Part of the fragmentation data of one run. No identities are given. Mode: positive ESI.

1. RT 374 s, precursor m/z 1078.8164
173.1535 100
115.1120 70
117.0912 44
101.0964 12
174.1569 11
231.1952 10
175.1328 9
115.0756 7
447.3463 6
116.1154 5
99.0809 5
233.1746 4
159.1378 4
97.1016 3
87.0445 3
157.1224 2

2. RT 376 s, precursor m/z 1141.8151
1141.8148 100
173.1534 3
115.1119 2
117.0911 2
174.1569 2
116.1152 1
175.1595 1

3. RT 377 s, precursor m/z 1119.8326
173.1535 100
115.1119 58
117.0912 49
101.0964 12
174.1569 10
175.1327 9
447.3464 9
115.0755 8
231.1952 7
116.1153 4
159.1378 4
233.1743 4
97.1016 3
99.0807 3
118.0945 3
448.3490 3

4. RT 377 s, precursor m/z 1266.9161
173.1535 100
115.1120 62
117.0912 39
131.0705 11
101.0964 11
231.1953 10
174.1570 9
447.3458 9
175.1327 8
115.0756 8
233.1754 4
99.0808 4
116.1155 4
97.1016 3
159.1378 3
87.0446 3
245.1786 3
187.1353 3
448.3482 3

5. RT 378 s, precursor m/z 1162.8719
173.1535 100
115.1120 56
117.0912 38
101.0965 13
231.1952 9
174.1572 8
175.1329 8
447.3474 8
115.0758 7
87.0445 5
233.1750 4
97.1027 3
99.0809 3
116.1152 3
159.1380 3
448.3592 3

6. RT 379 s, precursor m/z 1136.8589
173.1535 100
115.1120 68
117.0912 41
101.0964 12
231.1953 11
174.1570 10
175.1327 9
115.0757 6
116.1153 5
233.1745 5
99.0809 4
159.1378 4
97.1017 4
447.3466 3
118.0945 2
87.0445 2

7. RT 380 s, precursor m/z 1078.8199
173.1535 100
115.1120 65
117.0912 43
101.0964 12
174.1568 11
231.1951 10
447.3468 10
175.1327 8
115.0757 7
116.1151 5
97.1016 5
99.0809 4
87.0454 4
448.3586 4
159.1396 3
233.1778 3
89.0610 3

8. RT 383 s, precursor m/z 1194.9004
173.1535 100
115.1120 67
117.0912 42
101.0964 12
231.1953 12
175.1327 10
174.1569 9
115.0756 7
233.1745 4
116.1153 4
99.0808 4
159.1379 4
447.3466 4
97.1016 3
157.1221 2
87.0446 2

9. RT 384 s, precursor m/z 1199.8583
1199.8567 100
173.1537 4
115.1120 4
117.0911 2
174.1570 2
116.1154 1
175.1593 1
118.0950 1
447.3499 1
101.0969 1
175.1338 1

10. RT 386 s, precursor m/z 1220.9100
173.1535 100
115.1120 62
117.0912 41
101.0964 12
175.1326 9
231.1952 9
174.1567 9
447.3464 8
115.0756 7
159.1383 4
233.1742 4
97.1017 4
99.0817 3
87.0453 3
157.1243 3
173.1325 3
116.1165 3
118.0957 2
448.3591 2

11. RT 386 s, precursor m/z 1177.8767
173.1535 100
115.1120 66
117.0912 52
101.0965 12
115.0756 9
447.3470 9
175.1327 9
174.1568 9
231.1952 6
159.1377 5
116.1152 4
99.0808 4
118.0945 4
233.1744 3
97.1015 3
448.3490 2
157.1218 2

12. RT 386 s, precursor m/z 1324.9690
173.1535 100
115.1120 65
117.0912 41
174.1568 10
231.1953 9
101.0964 9
447.3451 8
175.1326 8
131.0704 8
115.0756 7
99.0809 5
233.1748 4
97.1017 4
87.0446 4
245.1780 3
159.1402 3
173.1328 3
448.3570 3
116.1165 3
157.1245 2
187.1352 2
103.0766 2

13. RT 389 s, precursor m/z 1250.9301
173.1535 100
115.1120 69
117.0912 38
115.0757 18
101.0964 11
231.1951 11
447.3461 11
175.1329 8
174.1570 7
99.0809 6
87.0445 5
97.0651 5
97.1016 4
116.1166 4
233.1745 4
157.1224 4
159.1378 4
448.3574 3
173.1327 3
81.0711 2

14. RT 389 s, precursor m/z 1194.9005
173.1535 100
115.1120 69
117.0912 44
101.0965 12
231.1951 10
174.1570 9
175.1328 9
115.0756 7
99.0808 5
233.1744 5
116.1153 4
97.1017 4
159.1379 4
447.3460 4
87.0446 3
118.0944 2
157.1221 2

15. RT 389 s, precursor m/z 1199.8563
1199.8566 100
173.1562 3
115.1134 3
117.0926 2
174.1595 2
116.1166 1
175.1624 1
447.3549 1

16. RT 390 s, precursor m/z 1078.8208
173.1535 100
115.1120 73
117.0912 49
231.1952 13
101.0963 13
175.1335 12
115.0753 10
447.3550 9
81.0712 7
233.1772 7
311.2993 7
174.1590 6
159.1398 6
99.0814 5
97.1022 5
89.0607 3
87.0453 3
448.3577 3
118.0951 2
116.1165 2
79.0554 2

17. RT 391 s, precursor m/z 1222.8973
173.1535 100
115.1120 73
117.0912 40
87.0446 24
101.0965 13
447.3466 10
231.1954 10
174.1570 9
115.0756 9
175.1328 7
99.0808 7
233.1745 4
97.1016 4
116.1151 4
159.1378 4
98.9845 3
448.3484 3
157.1222 3
118.0945 2
1222.8962 2

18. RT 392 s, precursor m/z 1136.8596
173.1535 100
115.1119 67
117.0912 47
101.0964 13
115.0755 12
174.1569 10
447.3486 10
231.1959 9
175.1331 8
87.0453 7
99.0819 6
311.3002 6
233.1786 5
89.0610 5
118.0955 5
116.1162 4
81.0709 4
97.1022 3
448.3571 3
95.0867 2
283.2659 2
159.1389 2

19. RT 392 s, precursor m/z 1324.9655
173.1536 100
115.1120 72
117.0912 44
101.0965 11
231.1952 9
447.3459 9
175.1331 8
115.0756 8
174.1569 8
131.0703 6
87.0446 5
233.1744 5
99.0809 4
159.1384 4
116.1166 3
97.1026 3
448.3582 3
173.1329 3
157.1243 2
97.0663 2
129.0924 2
81.0710 2

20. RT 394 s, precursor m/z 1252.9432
173.1535 100
115.1120 70
117.0912 49
101.0964 12
175.1326 11
231.1952 10
174.1569 9
115.0756 8
99.0808 6
116.1153 5
447.3462 5
233.1747 5
159.1378 4
97.1017 4
157.1218 3
87.0445 3
118.0944 3

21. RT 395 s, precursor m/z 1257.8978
1257.8988 100
173.1535 4
115.1120 3
117.0912 2
174.1568 2
116.1150 1
175.1608 1
101.0966 1
1255.8698 1
118.0952 1
139.0734 1

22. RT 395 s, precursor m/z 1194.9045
173.1535 100
115.1120 70
117.0912 46
101.0964 11
231.1949 10
447.3477 10
175.1329 9
115.0755 8
174.1593 7
99.0810 6
233.1739 5
97.1016 4
448.3595 3
116.1164 3
173.1329 3
87.0453 3
157.1238 3
118.0956 2
159.1397 2

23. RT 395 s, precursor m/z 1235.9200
173.1535 100
115.1120 61
117.0912 51
101.0964 11
175.1330 10
447.3462 9
115.0757 9
174.1568 9
231.1955 8
159.1376 4
233.1747 4
116.1155 4
173.1327 3
97.1024 3
118.0958 3
99.0816 3
448.3588 3

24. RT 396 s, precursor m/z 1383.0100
173.1534 100
115.1119 65
117.0912 42
231.1954 10
175.1325 10
447.3461 10
101.0964 9
174.1571 8
115.0757 7
131.0702 6
99.0810 6
97.1025 4
87.0453 4
159.1398 4
233.1778 3
116.1166 3
448.3581 3

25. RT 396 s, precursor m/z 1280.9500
173.1535 100
115.1120 62
117.0912 46
87.0445 17
174.1571 13
101.0964 12
447.3466 11
231.1951 9
115.0756 8
175.1329 8
99.0807 6
116.1154 6
159.1398 4
97.1024 4
157.1242 3
233.1779 3
173.1326 3
118.0957 3
448.3567 3
232.2008 2

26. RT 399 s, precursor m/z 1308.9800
173.1535 100
115.1119 70
117.0912 41
115.0755 16
101.0964 13
447.3459 11
231.1951 10
175.1325 8
174.1570 7
99.0809 7
87.0445 6
97.0652 6
233.1751 6
116.1165 5
97.1018 5
157.1242 4
81.0711 3
159.1397 3
118.0958 3
448.3575 3
173.1322 3

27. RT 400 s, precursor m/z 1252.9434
173.1535 100
115.1119 65
117.0912 45
101.0964 13
231.1951 11
175.1327 9
174.1569 8
115.0756 7
447.3465 5
99.0808 5
233.1743 5
159.1378 4
116.1153 4
97.1016 4
87.0446 4
157.1221 3
118.0945 2

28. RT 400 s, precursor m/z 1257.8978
1257.8988 100
173.1534 3
115.1120 3
117.0913 2
174.1570 1
116.1158 1
101.0968 1
118.0954 1
447.3472 1

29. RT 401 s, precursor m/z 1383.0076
173.1535 100
115.1119 61
117.0912 42
231.1952 11
101.0965 11
447.3455 10
175.1326 10
115.0757 9
174.1569 7
131.0701 6
99.0818 5
159.1376 4
97.1014 4
87.0444 4
233.1743 4
116.1154 3
173.1328 3
448.3593 3
118.0958 3

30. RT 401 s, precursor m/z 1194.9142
173.1535 100
115.1120 67
117.0912 47
175.1330 12
174.1568 11
101.0964 11
447.3461 10
115.0757 10
231.1990 10
87.0454 5
233.1785 5
116.1166 5
81.0710 4
448.3543 2
99.0813 2
118.0959 2
159.1392 2
121.1022 2

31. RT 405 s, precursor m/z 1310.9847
173.1535 100
115.1119 69
117.0911 49
101.0964 13
231.1951 11
175.1326 11
174.1568 9
115.0756 8
447.3462 6
99.0808 5
116.1152 5
233.1743 5
159.1377 5
97.1015 4
87.0445 4
157.1220 3
118.0943 2

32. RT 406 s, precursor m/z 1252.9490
173.1535 100
115.1119 67
117.0912 46
101.0965 12
447.3487 11
175.1331 10
231.1953 10
174.1574 9
115.0755 7
233.1748 6
116.1166 5
99.0816 5
159.1398 3
448.3555 2
87.0454 2

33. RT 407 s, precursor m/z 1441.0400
173.1535 100
115.1120 67
117.0912 40
101.0965 12
447.3455 10
231.1952 10
175.1328 9
115.0756 7
131.0702 7
174.1595 6
97.1023 5
87.0452 4
99.0817 4
116.1167 4
233.1775 4
448.3571 2
245.1772 2
159.1396 2

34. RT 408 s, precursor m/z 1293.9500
173.1535 100
115.1120 65
117.0912 53
101.0966 12
174.1571 10
447.3476 10
115.0756 10
175.1328 9
231.1953 9
118.0959 4
159.1402 4
97.1023 3
87.0453 3
116.1167 3
99.0815 3
448.3539 3

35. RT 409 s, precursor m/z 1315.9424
1315.9404 100
173.1534 3
115.1120 2
117.0912 2
174.1569 2
116.1153 1
101.0968 1
175.1600 1

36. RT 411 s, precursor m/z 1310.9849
173.1535 100
115.1120 71
117.0912 45
101.0964 13
231.1952 11
175.1327 10
174.1568 8
115.0756 7
447.3463 5
99.0808 5
233.1744 4
97.1016 4
159.1379 4
116.1153 4
87.0445 3
157.1222 2

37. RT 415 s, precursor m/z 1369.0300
173.1535 100
115.1119 61
117.0912 52
101.0965 15
175.1327 11
231.1952 10
115.0756 10
447.3466 9
174.1568 9
99.0808 6
159.1377 5
233.1746 5
87.0445 5
97.1015 4
157.1223 4
116.1152 3
448.3494 3
81.0704 2
118.0947 2
97.0652 2

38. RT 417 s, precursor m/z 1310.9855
173.1535 100
115.1120 65
117.0912 45
101.0964 13
447.3468 10
175.1326 9
231.1953 9
174.1571 8
115.0756 8
99.0808 7
233.1741 5
87.0445 4
97.1025 4
159.1380 3
116.1151 3
157.1242 2
448.3575 2
118.0960 2
81.0712 2

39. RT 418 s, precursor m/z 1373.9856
1373.9825 100
173.1536 5
115.1121 3
117.0911 2
174.1565 2
175.1613 1
116.1159 1
139.0739 1

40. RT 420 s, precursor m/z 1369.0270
173.1534 100
115.1119 61
117.0911 44
101.0964 11
231.1952 11
175.1325 10
174.1568 8
115.0756 8
447.3462 6
233.1744 5
99.0808 5
159.1377 4
97.1015 4
116.1152 3
87.0445 3
157.1221 3
448.3488 2
118.0944 2

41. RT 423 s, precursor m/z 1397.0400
173.1534 100
115.1120 67
117.0912 37
87.0446 16
101.0965 12
174.1570 11
231.1990 10
115.0755 10
175.1328 9
447.3461 7
99.0809 7
116.1167 5
97.1025 5
448.3572 4
159.1399 4
157.1237 2

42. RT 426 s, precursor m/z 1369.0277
173.1535 100
115.1120 64
117.0912 43
101.0965 12
231.1953 11
175.1328 9
115.0756 8
174.1570 8
447.3469 5
99.0808 5
233.1743 5
87.0446 4
159.1379 4
97.1016 4
116.1153 4
118.0945 2
157.1221 2

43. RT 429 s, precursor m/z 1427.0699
173.1535 100
115.1119 67
117.0912 53
101.0964 16
175.1330 15
231.1954 14
174.1568 10
115.0756 10
447.3472 9
99.0807 7
159.1381 6
87.0454 5
116.1166 4
233.1778 4
448.3582 4
118.0955 3
157.1244 3
81.0710 3

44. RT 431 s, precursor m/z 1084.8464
283.2628 100
284.2661 19
311.2939 12
255.2314 11
312.2972 3

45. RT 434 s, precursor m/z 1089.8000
1089.7979 100
833.5731 2
284.2707 2
283.2644 1

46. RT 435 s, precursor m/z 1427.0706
173.1534 100
115.1119 67
117.0911 50
101.0964 13
231.1951 12
175.1326 10
174.1568 8
115.0756 8
447.3462 8
99.0808 6
159.1377 5
233.1744 5
97.1016 4
116.1152 4
87.0445 4
157.1221 3
118.0944 2
448.3492 2

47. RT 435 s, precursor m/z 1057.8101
1057.8092 100
200.2370 27
773.5520 3
774.5518 2
95.0867 1
87.0450 1
311.2981 1
81.0710 1
312.3008 1
121.1024 1
313.3024 1
93.0715 1
563.7070 1
495.2973 1
551.8052 1
201.2426 1
695.6356 1
682.6000 1

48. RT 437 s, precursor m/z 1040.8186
283.2627 100
284.2661 19
311.2939 13
255.2314 10
312.2970 3
1040.8196 2

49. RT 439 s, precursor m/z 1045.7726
1045.7727 100
789.5331 2
283.2679 1
284.2704 1
790.5466 1
85.1022 1

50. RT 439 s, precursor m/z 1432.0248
1432.0243 100
115.1120 3
173.1536 3
117.0911 2
174.1580 1
211.1324 1
139.0741 1
155.0684 1
358.1393 1

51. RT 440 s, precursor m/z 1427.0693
173.1535 100
115.1119 69
117.0912 43
101.0964 12
175.1327 11
231.1952 10
115.0756 8
174.1569 8
447.3464 6
233.1744 5
99.0808 5
159.1378 4
97.1016 4
116.1153 4
87.0445 3
157.1222 3
118.0944 2

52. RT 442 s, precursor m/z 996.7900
283.2627 100
284.2661 19
311.2939 14
255.2314 10
996.7926 3
312.2973 3

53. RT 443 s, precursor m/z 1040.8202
283.2628 100
311.2939 25
255.2315 24
284.2661 19
312.2972 6
256.2348 4
1040.8188 3
89.0602 2

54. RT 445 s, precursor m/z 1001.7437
1001.7459 100
745.5042 3
746.5087 1
284.2654 1
283.2624 1

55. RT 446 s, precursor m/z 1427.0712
173.1535 100
115.1120 68
117.0912 43
101.0965 13
175.1327 11
231.1952 11
447.3466 8
115.0756 8
174.1569 8
99.0808 5
159.1377 5
233.1745 4
116.1153 4
87.0446 4
97.1016 3
157.1222 2
448.3497 2
118.0944 2

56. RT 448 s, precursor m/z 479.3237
479.3230 100
98.9845 39
124.9376 24
311.1351 12
142.9478 3
312.1384 2
100.9897 2
116.9959 1

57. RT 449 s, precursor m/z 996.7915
283.2625 100
255.2313 21
311.2937 20
284.2658 19
312.2969 4
256.2348 4
996.7918 3

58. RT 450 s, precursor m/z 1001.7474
1001.7465 100
745.5055 2
255.2310 2
284.2657 1
283.2631 1
270.3157 1
746.5106 1
479.3227 1
285.2740 1
256.2387 1
717.4877 1

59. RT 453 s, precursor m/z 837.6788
837.6783 100
553.4073 2
117.0911 1
756.5247 1
757.0325 1
554.4121 1

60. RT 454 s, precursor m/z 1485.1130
173.1536 100
115.1120 59
117.0912 45
101.0965 12
175.1328 11
231.1953 10
447.3470 9
115.0756 9
174.1569 7
99.0809 5
233.1744 5
159.1379 5
87.0446 4
97.1016 4
157.1222 3
448.3488 3
116.1152 3

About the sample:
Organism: Homo sapiens
Acquired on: Q Exactive
Study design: Skin swabs from the left hip of two human corpses were collected at multiple time points during a forensic decomposition study. The design follows days since placement and the transition before and after body rupture.
Preparation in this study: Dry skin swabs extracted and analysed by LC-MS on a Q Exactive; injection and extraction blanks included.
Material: skin swab, left hip (dry swab)
Clinical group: pre rupture
Time: 2 days since placement
Dataset: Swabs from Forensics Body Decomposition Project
